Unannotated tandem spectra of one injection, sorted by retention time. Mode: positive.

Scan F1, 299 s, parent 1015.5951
337.2526|0.16 338.2560|0.04 462.2673|1.00 463.2709|0.28 464.2779|0.16
465.2835|0.04 480.2779|0.38 481.2807|0.11 482.2816|0.04 498.2880|0.24
499.2910|0.07 516.2986|0.08

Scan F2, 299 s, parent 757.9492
126.0223|0.07 201.1633|0.05 208.0639|0.06 319.2416|0.05 337.2528|0.22
338.2561|0.06 339.2674|0.08 462.2671|0.74 463.2705|0.22 464.2822|1.00
465.2857|0.30 466.2835|0.08 480.2773|0.15 481.2803|0.05 482.2900|0.05
498.2874|0.07

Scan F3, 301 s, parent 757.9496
126.0220|0.08 201.1629|0.04 208.0639|0.07 215.1795|0.03 319.2423|0.05
337.2523|0.22 338.2546|0.06 339.2675|0.10 462.2672|0.75 463.2700|0.23
464.2820|1.00 465.2853|0.31 466.2838|0.08 480.2775|0.17 481.2807|0.04
482.2894|0.05 486.2633|0.04 498.2872|0.07

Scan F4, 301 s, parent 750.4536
126.0223|0.06 201.1630|0.05 208.0641|0.05 215.1788|0.04 321.2581|0.04
337.2527|0.03 339.2687|0.11 340.2702|0.03 450.2668|0.09 451.2722|0.04
462.2670|0.12 463.2715|0.04 464.2831|1.00 465.2856|0.33 466.2849|0.09
482.2924|0.03

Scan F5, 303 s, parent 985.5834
126.0236|0.04 201.1634|0.03 325.2506|0.06 450.2676|1.00 451.2695|0.31
452.2701|0.09 464.2820|0.65 465.2855|0.19 466.2828|0.05 468.2774|0.16
469.2869|0.04 480.2750|0.04 482.2879|0.08 483.2899|0.03

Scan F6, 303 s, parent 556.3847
236.1478|0.03 275.2404|0.05 303.2313|0.07 464.2848|0.05 473.3219|0.03
518.2017|0.05 536.2357|0.05 538.2527|0.05 538.3736|1.00 539.3773|0.33
540.3795|0.05 554.2451|0.23 556.3853|0.38

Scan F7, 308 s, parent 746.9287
126.0222|0.32 319.2428|0.04 337.2523|0.15 338.2560|0.05 355.2633|0.19
356.2666|0.05 462.2672|0.16 463.2705|0.05 480.2777|1.00 481.2813|0.30
482.2796|0.09 498.2886|0.16 499.2919|0.05

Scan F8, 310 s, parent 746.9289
126.0223|0.32 319.2415|0.04 337.2535|0.16 338.2576|0.04 355.2634|0.18
356.2681|0.04 462.2672|0.16 463.2731|0.04 480.2778|1.00 481.2812|0.28
482.2787|0.10 498.2879|0.16 499.2904|0.04

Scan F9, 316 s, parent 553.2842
160.0056|0.10 178.0142|1.00 179.0179|0.05 180.0080|0.05 321.2581|0.04
395.2964|0.05 398.3152|0.06 416.3251|0.18 417.3266|0.04 437.3075|0.16
438.3111|0.04 455.3103|0.19 456.3141|0.07 473.3247|0.77 474.3277|0.35
475.3331|0.11 498.2661|0.21 499.2706|0.04 500.2657|0.05 502.1725|0.06
503.1832|0.04 516.2038|0.06 516.2780|0.72 517.2000|0.07 517.2787|0.21
518.2039|0.43 518.2762|0.08 519.2026|0.17 519.2706|0.04 520.1977|0.06
534.2857|0.28 535.2118|0.07 535.2867|0.07 536.2129|0.20 537.2216|0.05
551.2881|0.04

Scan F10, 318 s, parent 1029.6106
339.2684|0.04 464.2831|1.00 465.2859|0.29 466.2842|0.09 482.2934|0.17
483.2958|0.04 494.2931|0.50 495.2966|0.17 496.2910|0.04 500.3027|0.05
512.3046|0.08 513.3066|0.03 518.2008|0.04 522.2853|0.07 530.3142|0.04

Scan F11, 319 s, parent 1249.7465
464.2828|1.00 465.2862|0.29 466.2846|0.08 482.2935|0.33 483.2969|0.10
484.2952|0.03 500.3040|0.12 501.3065|0.03 999.5994|0.14 1000.6030|0.08
1001.6044|0.04

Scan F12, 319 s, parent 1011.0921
464.2830|1.00 465.2866|0.29 466.2848|0.09 482.2928|0.20 483.2945|0.06
486.2649|0.15 487.2674|0.04 500.3034|0.05 504.2758|0.19 505.2804|0.06
522.2858|0.68 523.2891|0.19 524.2888|0.06 999.5980|0.03

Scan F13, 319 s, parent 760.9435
148.0044|0.11 201.1633|0.04 208.0647|0.03 339.2667|0.05 464.2828|1.00
465.2859|0.30 466.2823|0.09 482.2920|0.07 486.2649|0.46 487.2678|0.15
488.2663|0.04 504.2747|0.28 505.2770|0.07 506.2775|0.03 522.2864|0.41
523.2880|0.14 524.2869|0.04

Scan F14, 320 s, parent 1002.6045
339.2686|0.03 464.2835|1.00 465.2868|0.36 466.2847|0.10 482.2934|0.16
483.2967|0.05 500.3036|0.03

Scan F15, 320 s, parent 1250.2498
464.2834|1.00 465.2867|0.29 466.2850|0.08 482.2938|0.33 483.2975|0.09
500.3042|0.11 501.3079|0.03 999.6002|0.13 1000.6027|0.08 1001.6025|0.04

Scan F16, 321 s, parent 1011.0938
464.2830|1.00 465.2863|0.28 466.2861|0.08 482.2936|0.21 483.2959|0.06
486.2640|0.17 487.2677|0.05 500.3035|0.06 504.2760|0.22 505.2796|0.05
522.2864|0.74 523.2890|0.22 524.2900|0.06 999.5991|0.03

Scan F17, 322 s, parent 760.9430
148.0042|0.08 201.1644|0.05 339.2686|0.08 464.2826|1.00 465.2861|0.25
466.2853|0.08 482.2917|0.07 486.2649|0.48 487.2669|0.17 488.2626|0.04
504.2760|0.31 505.2796|0.11 522.2855|0.42 523.2880|0.12 524.2883|0.05

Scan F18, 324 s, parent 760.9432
148.0039|0.11 201.1631|0.04 208.0626|0.04 215.1789|0.04 339.2676|0.07
464.2826|1.00 465.2856|0.31 466.2836|0.08 482.2921|0.06 486.2658|0.46
487.2687|0.12 488.2684|0.04 504.2749|0.30 505.2781|0.10 506.2787|0.03
522.2852|0.42 523.2887|0.13 524.2890|0.03

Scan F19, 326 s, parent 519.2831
126.0227|0.05 148.0041|1.00 201.1636|0.04 208.0634|0.04 215.1799|0.04
339.2674|0.04 361.2502|0.05 385.3109|0.22 386.3127|0.06 464.2816|0.17
465.2733|0.09 466.2747|0.03 486.2648|0.89 487.2668|0.21 502.2306|0.08
504.2752|0.15 505.2787|0.04

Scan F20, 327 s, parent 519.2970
126.0225|0.05 145.1013|0.04 147.1164|0.03 148.0040|1.00 159.1161|0.05
161.1322|0.03 175.1472|0.04 189.1639|0.03 201.1630|0.05 213.1639|0.07
215.1797|0.03 241.1941|0.04 253.1960|0.04 321.2593|0.03 339.2666|0.05
361.2493|0.07 367.2993|0.07 385.3099|0.70 386.3138|0.21 387.3153|0.03
403.3212|0.04 464.2824|0.17 465.2699|0.25 466.2751|0.09 486.2650|0.93
487.2686|0.18 502.2298|0.07 504.2742|0.15

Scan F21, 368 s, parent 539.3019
104.1074|0.11 124.9999|0.03 126.0219|0.04 135.1168|0.03 184.0733|0.50
423.3246|0.10 424.3286|0.05 441.3336|0.78 442.3364|0.19 443.3394|0.04
457.3246|0.04 459.3442|1.00 460.3480|0.31 461.3495|0.04 504.3124|0.04
536.2919|0.11 537.2921|0.04

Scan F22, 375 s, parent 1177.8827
339.2685|0.03 357.2790|1.00 358.2822|0.26 359.2850|0.03 375.2893|0.10

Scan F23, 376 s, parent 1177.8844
339.2684|0.03 357.2790|1.00 358.2823|0.26 359.2853|0.03 375.2893|0.11
376.2924|0.03

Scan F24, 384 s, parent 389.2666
371.2555|0.14 372.2592|0.05 389.2641|1.00

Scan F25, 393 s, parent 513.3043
104.1084|0.11 116.0725|0.06 137.1341|0.05 146.9797|0.04 198.1811|0.04
313.2749|0.13 459.2494|0.23 511.4425|0.06 513.3051|1.00

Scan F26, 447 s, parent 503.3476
109.0988|0.02 123.1149|0.02 195.0020|0.04 238.0921|0.05 265.1161|0.02
279.1283|0.02 294.1538|0.03 313.2753|0.06 326.1414|0.02 430.3759|0.02
442.3300|0.05 443.3315|0.04 460.3361|0.05 473.3322|0.12 474.3399|0.03
503.3459|1.00

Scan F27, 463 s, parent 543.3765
123.0408|0.06 234.1105|0.06 365.2673|0.15 366.2722|0.07 443.2799|0.05
481.3461|0.10 511.3481|0.15 513.3656|0.14 514.3643|0.06 525.4594|0.13
543.3735|1.00

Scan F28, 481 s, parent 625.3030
477.9891|0.05 540.0053|0.13 558.0167|0.05 622.0285|1.00 623.0313|0.25
625.3019|0.06

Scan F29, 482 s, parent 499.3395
104.1054|0.04 123.0421|0.04 184.0707|0.08 204.1720|0.06 217.0457|0.12
290.2098|0.08 312.1965|0.04 318.2426|0.08 339.2633|0.04 347.2795|0.06
348.2871|0.07 349.2931|0.06 496.3441|0.48 497.3459|0.25 499.3398|1.00

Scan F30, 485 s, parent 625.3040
393.9691|0.03 477.9883|0.04 540.0050|0.11 558.0154|0.03 622.0285|1.00
623.0322|0.26

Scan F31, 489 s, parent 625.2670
393.9706|0.04 455.9868|0.03 475.9937|0.03 477.9896|0.06 538.2570|0.04
540.0058|0.14 541.0080|0.03 558.0150|0.05 565.2440|0.04 622.0287|1.00
623.0320|0.27 625.2656|0.08

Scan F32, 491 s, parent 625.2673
393.9692|0.03 477.9891|0.05 540.0069|0.13 558.0158|0.04 622.0295|1.00
623.0322|0.26 625.2651|0.05

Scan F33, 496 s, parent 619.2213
125.9910|0.04 245.9373|0.03 269.9372|0.07 287.9476|0.06 288.9298|0.04
289.9421|0.08 291.9400|0.05 309.9509|0.03 311.9474|0.05 329.9579|0.04
331.9534|0.10 333.9480|0.05 349.9644|0.03 351.9593|0.11 352.9445|0.05
353.9585|0.06 373.9652|0.05 393.9705|0.24 395.9686|0.05 411.9783|0.03
413.9779|0.13 415.9758|0.13 455.9868|0.27 457.9858|0.08 472.2245|0.05
474.2436|0.04 475.9941|0.30 477.9903|0.41 478.9871|0.03 532.2124|0.07
534.2286|0.05 540.0054|1.00 541.0054|0.08 558.0182|0.37 559.0214|0.03
619.2190|0.06

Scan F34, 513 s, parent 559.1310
123.1175|0.19 421.3947|0.05 486.4310|0.13 488.4464|0.07 559.1320|1.00

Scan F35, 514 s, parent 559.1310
123.1172|0.06 357.0629|0.04 486.4312|0.17 487.4385|0.04 559.1306|1.00

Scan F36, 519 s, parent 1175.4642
587.2292|0.80 588.2323|0.34 589.2443|1.00 590.2473|0.36 591.2509|0.06

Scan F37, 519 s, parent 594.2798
460.2279|0.05 461.2331|0.05 485.2277|0.06 486.2348|0.08 487.2392|0.08
488.2433|0.05 505.2255|0.04 515.2337|0.18 531.2303|0.10 533.2567|0.47
534.2611|0.22 535.2637|0.05 547.2627|0.12 548.2608|0.03 565.2859|0.05
590.2544|0.07 591.2501|1.00 592.2531|0.30 594.2812|0.93

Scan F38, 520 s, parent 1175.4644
587.2291|1.00 588.2324|0.40 589.2441|0.59 590.2468|0.21 591.2504|0.04

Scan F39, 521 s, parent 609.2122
463.2091|0.03 478.2279|0.03 505.1963|0.07 507.2081|0.04 533.1929|0.21
534.1930|0.07 535.2083|0.08 537.2239|0.07 538.2317|0.03 550.2579|0.13
551.2632|0.06 565.2198|0.06 607.2930|0.03 609.2109|1.00

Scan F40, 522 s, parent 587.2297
454.2153|0.01 455.2234|0.04 456.2295|0.03 457.2385|0.03 458.2421|0.01
481.2022|0.03 482.2107|0.05 483.2175|0.13 484.2241|0.10 485.2316|0.08
486.2372|0.04 487.2146|0.02 488.2183|0.01 489.2292|0.01 496.1874|0.01
497.1971|0.01 498.2048|0.01 499.2145|0.02 500.2191|0.03 501.2236|0.02
502.2322|0.02 503.2400|0.01 511.2132|0.15 512.2155|0.06 513.2280|0.09
514.2315|0.03 515.2086|0.01 527.2074|0.10 528.2119|0.05 529.2227|0.07
530.2279|0.03 543.2385|0.12 544.2435|0.05 545.2532|0.09 546.2552|0.03
587.2288|1.00

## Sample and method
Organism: Kyphosus cinerascens
Instrument: maXis
Preparation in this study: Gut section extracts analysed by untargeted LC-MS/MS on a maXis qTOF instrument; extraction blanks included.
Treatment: wild diet
Material: gut (foregut or midgut)
Setting: wild-caught
Data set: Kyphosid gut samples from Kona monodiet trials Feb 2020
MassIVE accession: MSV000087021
